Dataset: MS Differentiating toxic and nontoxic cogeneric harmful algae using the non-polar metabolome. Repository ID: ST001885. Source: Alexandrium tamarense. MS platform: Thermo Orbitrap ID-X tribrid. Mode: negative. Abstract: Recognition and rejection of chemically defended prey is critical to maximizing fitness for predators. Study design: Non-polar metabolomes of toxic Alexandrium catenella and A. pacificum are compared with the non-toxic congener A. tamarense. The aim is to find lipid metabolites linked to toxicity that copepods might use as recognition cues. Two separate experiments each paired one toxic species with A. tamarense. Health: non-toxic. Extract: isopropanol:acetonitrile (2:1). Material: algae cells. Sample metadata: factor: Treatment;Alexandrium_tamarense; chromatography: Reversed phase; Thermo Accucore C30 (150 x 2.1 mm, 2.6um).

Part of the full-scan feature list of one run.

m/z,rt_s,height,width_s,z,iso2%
1600.077,250,2.8e5,3,1,65
776.532,250,2.2e5,5,1,-
305.003,250,7.7e4,8,-,-
936.515,250,4.1e5,5,1,19
825.546,250,3.8e5,4,1,19
858.610,250,2.2e5,4,1,-
636.476,250,1.6e5,6,1,43
353.004,250,9.6e4,6,-,-
762.508,251,2.6e5,6,1,-
760.483,251,1.7e5,5,1,-
519.027,251,9.7e4,13,-,-
401.005,251,9.7e4,8,-,-
839.528,251,9.0e4,4,-,-
959.515,251,7.8e4,7,-,-
856.511,251,9.0e4,6,1,-
714.493,252,3.2e5,4,1,-
792.561,253,1.3e5,4,1,-
924.551,253,1.1e5,4,1,-
961.611,253,1.0e5,5,-,-
583.414,253,1.0e5,4,-,-
800.545,253,2.8e5,4,1,29
849.585,253,2.3e5,4,1,-
870.610,253,2.2e5,4,1,-
725.577,253,1.3e5,5,-,-
906.557,253,9.8e4,3,1,-
332.998,253,8.7e4,30,-,-
242.987,253,8.6e4,28,-,-
838.569,254,4.9e5,5,1,14
821.542,254,2.2e5,5,-,-
734.467,254,1.7e5,4,1,-
947.553,254,1.1e5,5,1,-
946.549,254,1.0e5,4,-,-
839.555,254,9.5e4,4,1,-
769.468,254,9.0e4,3,-,-
917.572,254,9.0e4,4,1,-
385.010,254,7.8e4,18,-,-
764.563,254,7.8e4,4,-,-
701.480,254,3.9e5,4,1,-
688.477,254,3.3e5,4,1,-
690.531,254,2.4e5,4,1,-
830.615,254,1.9e5,4,1,-
1231.716,254,1.3e5,4,1,-
700.484,254,1.2e5,3,-,-
908.611,254,1.0e5,4,-,-
601.029,254,1.0e5,76,-,-
861.560,254,7.8e4,7,-,-
299.099,255,4.7e5,17,-,-
832.616,255,3.2e5,4,1,-
724.573,255,3.1e5,5,-,-
764.568,255,1.6e5,4,1,-
701.500,255,1.4e5,5,-,-
813.490,255,1.4e5,4,1,-
574.484,255,1.3e5,4,1,-
610.460,255,1.2e5,3,-,-
1065.582,255,9.6e4,3,1,-
822.470,255,2.5e5,6,1,-
527.412,255,1.6e5,6,1,-
173.436,255,1.2e5,9,-,-
977.492,255,1.1e5,4,1,-
846.610,255,9.1e4,4,1,-
1009.555,255,8.6e4,3,1,-
675.465,256,5.2e5,6,1,14
917.544,256,2.8e5,4,1,15
697.460,256,2.7e5,6,1,30
949.498,256,2.2e5,3,1,-
1369.982,256,2.2e5,3,1,49
969.524,256,2.0e5,5,1,-
674.468,256,1.5e5,5,-,-
495.454,256,1.4e5,4,1,-
1397.974,256,1.1e5,4,1,-
326.988,256,8.0e4,24,-,-
999.534,256,2.8e5,4,-,-
345.104,256,2.5e5,16,-,-
933.517,256,2.2e5,4,1,-
1550.087,256,2.1e5,3,1,54
383.353,256,1.9e5,11,1,-
967.508,256,1.7e5,5,1,-
635.508,256,1.5e5,4,-,-
814.532,256,1.4e5,4,-,-
248.961,256,1.4e5,5,-,-
341.145,256,1.1e5,17,-,-
855.501,256,1.0e5,4,-,-
671.466,256,9.9e4,16,1,-
724.480,256,9.0e4,4,1,-
351.008,256,8.3e4,4,-,-
911.520,257,4.8e5,4,1,19
789.511,257,2.6e5,4,1,-
819.484,257,2.6e5,6,1,-
759.527,257,2.3e5,4,1,-
1057.576,257,8.2e4,3,1,-
821.467,258,4.5e5,6,-,-
630.477,258,2.9e5,4,1,-
589.450,258,2.2e5,4,1,-
1287.733,258,1.9e5,5,1,-
649.552,258,1.5e5,6,1,-
656.493,258,1.1e5,6,1,-
806.542,258,2.2e5,3,1,-
1121.334,258,1.4e5,3,-,-
922.551,258,9.8e4,3,-,-
529.427,258,9.7e4,7,-,-
465.018,258,9.6e4,23,-,-
1423.054,259,2.3e5,3,1,42
435.007,259,9.8e4,14,-,-
997.647,259,3.9e5,4,1,17
875.530,259,1.2e5,6,1,-
1333.000,259,1.1e5,2,1,-
226.995,259,1.0e5,28,-,-
383.014,259,8.0e4,18,-,-
760.483,260,1.1e5,5,-,-
636.476,260,1.0e5,3,-,-
212.911,260,9.4e4,20,-,-
874.471,260,8.9e4,4,-,-
828.540,260,2.1e5,4,1,-
1342.025,260,1.6e5,3,1,-
197.808,260,1.1e5,3,-,-
1013.586,260,8.9e4,4,1,-
195.811,260,8.9e4,3,-,-
717.542,260,8.6e4,3,-,-
782.496,260,7.8e4,3,-,-
440.998,260,7.8e4,33,-,-
806.484,261,2.7e5,4,1,-
872.626,261,2.6e5,4,1,-
830.556,261,1.3e5,5,1,-
521.470,261,1.1e5,6,-,-
823.558,261,1.1e5,6,1,-
300.992,261,8.7e4,8,-,-
1383.016,261,3.7e5,4,1,51
664.516,261,2.0e5,4,1,-
200.859,261,9.4e4,8,-,-
168.836,261,8.4e4,5,-,-
174.956,262,1.6e5,14,-,-
170.833,262,1.1e5,6,-,-
835.538,263,4.0e5,4,1,13
749.473,263,3.4e5,4,1,-
1498.007,263,3.3e5,3,1,52
869.500,263,3.2e5,4,1,-
675.568,263,2.5e5,5,1,-
986.558,263,2.1e5,4,1,18
1000.537,263,2.0e5,11,-,-
774.495,263,1.9e5,6,1,-
1410.036,263,1.5e5,3,-,-
785.542,263,1.5e5,4,1,-
660.521,263,1.3e5,4,-,-
868.503,263,9.6e4,4,-,-
829.507,263,8.5e4,4,-,-
1401.713,263,8.4e4,7,1,-
483.454,263,1.2e5,4,-,-
852.585,263,7.8e4,4,-,-
764.511,264,3.9e5,4,1,-
1009.555,264,1.5e5,6,1,-
740.547,264,1.1e5,3,1,-
1524.006,264,1.1e5,3,1,-
1409.031,264,1.1e5,4,-,-
1347.959,264,2.0e5,4,1,52
743.532,264,1.8e5,4,1,-
832.499,264,1.3e5,4,-,-
1011.498,264,1.1e5,3,1,-
718.456,264,8.7e4,3,-,-
719.452,265,2.3e5,4,1,-
987.523,265,2.1e5,4,-,-
1354.999,265,1.5e5,4,1,52
642.490,265,1.3e5,3,1,-
614.496,265,1.3e5,3,-,-
1260.017,265,1.2e5,4,1,-
981.487,265,1.2e5,4,1,-
691.563,265,1.0e5,3,-,-
746.488,265,2.8e5,8,-,-
589.495,265,2.1e5,4,-,-
772.522,265,1.8e5,4,-,-
607.458,265,1.4e5,4,-,-
248.961,265,1.3e5,6,-,-
734.499,265,1.2e5,6,-,-
766.505,265,1.2e5,3,-,-
1197.911,265,1.1e5,4,1,-
721.502,265,1.1e5,4,1,-
1204.952,265,9.7e4,3,-,-
1373.957,265,9.2e4,4,-,-
882.683,265,9.0e4,3,-,-
701.552,265,8.8e4,2,-,-
997.519,266,2.4e5,4,1,-
755.532,266,2.1e5,7,-,-
659.505,266,1.4e5,3,-,-
770.480,266,1.2e5,4,-,-
1184.997,266,9.8e4,3,-,-
915.546,266,3.5e5,6,1,-
1185.994,266,2.6e5,3,1,41
640.515,266,2.0e5,3,-,-
800.553,266,1.4e5,4,1,-
910.590,266,1.1e5,5,1,-
337.029,266,1.0e5,36,-,-
565.047,266,8.4e4,33,-,-
636.277,267,1.2e5,4,-,-
1437.067,267,1.1e5,2,1,-
577.031,267,8.8e4,8,-,-
452.998,267,8.5e4,17,-,-
597.017,267,8.0e4,10,-,-
1286.032,267,3.2e5,6,1,51
689.547,267,1.2e5,6,1,-
756.535,267,1.1e5,6,-,-
774.479,267,1.1e5,6,-,-
